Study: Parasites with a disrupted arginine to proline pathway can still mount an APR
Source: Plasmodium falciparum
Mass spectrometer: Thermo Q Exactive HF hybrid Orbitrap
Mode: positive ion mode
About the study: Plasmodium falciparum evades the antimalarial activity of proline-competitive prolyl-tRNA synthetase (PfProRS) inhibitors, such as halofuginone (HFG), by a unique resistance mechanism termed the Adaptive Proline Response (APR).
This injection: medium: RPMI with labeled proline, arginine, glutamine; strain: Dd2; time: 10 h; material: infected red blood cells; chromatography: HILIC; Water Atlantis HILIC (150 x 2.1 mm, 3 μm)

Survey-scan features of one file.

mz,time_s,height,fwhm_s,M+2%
84.960,750,6.8e5,3,-
118.065,750,6.4e5,1,-
199.189,750,6.5e5,2,-
163.133,750,5.7e5,3,-
197.173,750,4.1e5,2,-
100.075,751,3.1e6,3,-
72.081,751,4.6e5,8,-
194.154,751,3.5e5,9,-
197.173,751,4.8e5,3,-
74.096,751,1.5e6,3,-
147.162,751,4.8e5,2,-
141.000,752,1.1e6,2,-
84.960,752,6.7e5,1,-
141.958,752,4.2e5,7,-
118.065,752,7.0e5,3,-
125.986,753,1.5e6,4,-
167.013,753,5.8e5,4,-
124.087,753,4.7e5,7,-
187.225,753,1.4e6,1,-
129.139,753,1.9e6,1,-
74.096,753,1.3e6,2,-
197.173,753,4.5e5,4,-
141.000,754,9.2e5,2,-
184.073,754,1.9e6,1,-
125.986,754,1.6e6,6,-
130.159,754,7.1e5,1,-
163.133,754,6.0e5,4,-
100.075,755,3.0e6,1,-
129.139,755,2.0e6,2,-
102.128,755,4.6e5,3,-
84.960,756,6.9e5,3,-
100.075,756,2.9e6,2,-
158.027,756,2.8e6,3,-
141.000,756,9.2e5,3,-
118.065,756,6.4e5,1,-
129.139,757,1.9e6,2,-
158.027,757,2.6e6,1,-
118.065,757,7.0e5,4,-
100.075,758,2.9e6,1,-
102.128,758,4.9e5,1,-
147.162,758,4.0e5,3,-
72.081,758,3.5e5,1,-
100.075,758,3.0e6,4,-
84.960,759,6.3e5,1,-
130.159,759,7.6e5,2,-
72.081,759,5.1e5,1,-
129.139,760,1.9e6,2,-
184.073,760,1.8e6,2,-
125.986,760,1.6e6,2,-
74.096,760,1.4e6,8,-
118.086,760,1.3e6,11,-
172.133,760,1.0e6,5,-
163.133,760,6.4e5,5,-
167.013,760,5.3e5,5,-
124.087,760,4.9e5,4,-
102.128,760,4.5e5,2,-
72.081,760,3.7e5,2,-
158.027,761,3.0e6,4,-
118.065,761,6.9e5,4,-
100.075,761,3.2e6,8,-
197.173,761,4.7e5,1,-
194.154,761,3.6e5,5,-
141.000,762,1.0e6,2,-
129.139,762,1.9e6,6,-
130.159,762,8.9e5,7,-
147.162,762,4.1e5,1,-
72.081,762,3.7e5,1,-
172.133,763,9.1e5,6,-
84.960,763,7.1e5,3,-
112.112,763,6.1e5,15,-
167.013,763,4.8e5,3,-
197.173,763,4.8e5,4,-
158.027,763,2.7e6,1,-
141.000,763,9.5e5,1,-
141.958,763,4.4e5,7,-
187.225,764,1.2e6,1,-
124.087,764,3.8e5,1,-
74.096,764,1.3e6,5,-
167.013,764,5.0e5,1,-
102.128,764,4.8e5,7,-
72.081,764,3.7e5,5,-
118.065,765,6.4e5,2,-
141.958,765,4.5e5,1,-
125.986,765,1.5e6,6,-
167.013,766,4.5e5,4,-
197.173,766,4.3e5,1,-
158.027,766,2.7e6,3,-
141.000,766,9.2e5,4,-
129.139,767,1.7e6,8,-
147.162,767,3.6e5,1,-
118.065,767,7.2e5,6,-
158.027,767,2.7e6,1,-
141.958,768,4.8e5,2,-
84.960,768,6.7e5,5,-
100.075,769,2.9e6,3,-
112.112,769,5.0e5,4,-
84.960,769,6.6e5,1,-
141.000,770,1.1e6,3,-
231.116,770,7.7e5,23,-
84.960,771,7.1e5,3,-
72.081,771,3.6e5,7,-
187.225,771,1.3e6,2,-
130.159,771,7.4e5,2,-
141.958,771,5.0e5,4,-
74.096,771,1.2e6,2,-
199.189,771,5.2e5,1,-
102.128,771,4.4e5,3,-
167.012,772,4.7e5,3,-
124.087,772,4.4e5,4,-
147.162,772,3.6e5,3,-
112.112,772,4.8e5,2,-
118.065,772,6.7e5,2,-
194.154,772,3.5e5,8,-
158.027,773,3.3e6,4,-
141.000,773,1.0e6,3,-
100.075,773,3.2e6,7,-
187.225,773,1.5e6,4,-
74.096,773,1.2e6,3,-
184.073,773,1.2e6,8,-
141.000,773,1.0e6,1,-
84.960,773,6.6e5,2,-
129.139,774,1.5e6,3,-
167.013,774,4.4e5,4,-
141.958,774,5.1e5,4,-
199.189,775,5.4e5,1,-
118.065,775,6.7e5,2,-
130.159,775,6.6e5,1,-
158.027,775,3.2e6,3,1
141.000,775,1.1e6,2,-
124.087,775,4.2e5,1,-
84.960,776,6.7e5,2,-
102.128,776,4.5e5,9,-
112.112,776,4.6e5,5,-
129.139,777,1.4e6,2,-
118.065,777,6.7e5,2,-
100.075,777,3.0e6,2,-
187.225,777,1.5e6,3,-
125.986,777,1.5e6,13,-
84.960,777,6.7e5,4,-
141.958,777,5.5e5,2,-
124.087,777,4.4e5,3,-
167.013,777,4.4e5,2,-
74.096,777,1.3e6,2,-
163.133,778,5.9e5,1,-
141.000,778,9.5e5,2,-
118.065,778,6.8e5,2,-
72.081,778,3.6e5,1,-
100.075,779,3.0e6,2,-
118.086,779,1.2e6,10,-
118.065,779,6.7e5,1,-
141.958,779,5.8e5,2,-
158.027,779,3.3e6,4,-
74.096,779,1.2e6,1,-
141.000,779,1.0e6,4,-
77.038,779,3.6e5,57,-
163.133,780,6.0e5,3,-
112.112,780,4.0e5,1,-
74.096,780,1.2e6,3,-
130.159,780,7.3e5,1,-
118.065,780,6.6e5,4,-
197.173,780,4.5e5,4,-
118.065,781,6.0e5,1,-
184.073,781,9.4e5,2,-
124.087,781,3.7e5,1,-
84.960,781,6.0e5,2,-
112.112,781,4.1e5,4,-
100.075,782,3.0e6,3,-
141.958,782,5.9e5,2,-
163.133,782,5.8e5,1,-
167.013,782,4.3e5,5,-
182.985,782,4.4e5,20,-
158.027,783,3.0e6,3,-
129.139,783,1.4e6,4,-
141.000,783,9.5e5,1,-
187.225,783,1.4e6,2,-
72.081,783,3.8e5,3,-
239.105,783,3.6e5,2,-
141.958,783,6.3e5,4,-
100.075,784,3.0e6,3,-
158.027,784,3.0e6,3,-
141.000,784,1.1e6,2,-
130.159,784,8.1e5,6,-
84.960,784,6.8e5,3,-
163.133,784,6.7e5,3,-
197.173,784,4.2e5,2,-
124.087,784,4.2e5,4,-
167.013,784,4.5e5,3,-
147.168,785,1.6e6,3,-
129.139,785,1.4e6,2,-
125.986,785,1.4e6,9,-
118.065,785,6.5e5,2,-
141.000,785,8.8e5,1,-
197.173,785,4.2e5,2,-
112.112,785,4.1e5,2,-
231.116,785,8.0e5,13,-
167.013,786,3.5e5,1,-
158.027,786,2.9e6,4,-
187.225,787,1.4e6,2,-
118.086,787,1.2e6,3,-
84.960,787,6.0e5,2,-
